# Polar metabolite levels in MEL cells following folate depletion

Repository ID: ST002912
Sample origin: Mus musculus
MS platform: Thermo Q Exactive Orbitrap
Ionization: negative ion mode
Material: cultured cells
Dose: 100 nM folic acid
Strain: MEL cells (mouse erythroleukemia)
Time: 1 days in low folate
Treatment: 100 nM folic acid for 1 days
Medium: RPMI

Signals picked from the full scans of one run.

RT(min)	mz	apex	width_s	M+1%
11.09	158.926	3.0e5	14	-
11.09	770.478	2.9e5	9	65
11.09	576.950	2.2e5	14	42
11.09	603.968	2.2e5	14	-
11.09	325.185	2.1e5	221	-
11.09	74.994	1.9e5	18	-
11.09	311.470	1.9e5	14	39
11.09	563.937	1.8e5	14	-
11.09	525.465	1.8e5	11	-
11.09	276.981	1.7e5	9	-
11.09	583.918	1.7e5	11	-
11.09	260.861	1.5e5	14	-
11.09	497.056	1.4e5	18	-
11.09	241.218	1.3e5	28	-
11.09	126.500	1.2e5	14	-
11.09	271.966	1.2e5	11	-
11.09	584.940	1.1e5	9	-
11.09	792.052	1.1e5	11	-
11.09	789.451	1.0e5	11	93
11.09	252.993	9.8e4	11	-
11.09	566.465	9.6e4	11	-
11.09	532.450	9.3e4	9	-
11.09	272.481	9.2e4	14	-
11.09	570.966	8.6e4	9	-
11.09	567.941	8.1e4	11	-
11.09	226.997	7.8e4	18	-
11.09	158.921	7.4e4	11	-
11.09	448.006	7.1e4	21	-
11.09	463.971	6.4e4	9	-
11.09	505.612	4.6e4	5	-
11.09	506.290	4.6e4	10	-
11.09	501.219	4.2e4	14	-
11.13	203.068	2.6e5	16	-
11.13	558.914	2.6e5	11	-
11.13	293.487	2.2e5	14	-
11.13	278.952	1.9e5	16	-
11.13	281.464	1.9e5	16	-
11.13	476.991	1.7e5	14	41
11.13	538.950	1.6e5	11	47
11.13	505.939	1.4e5	14	-
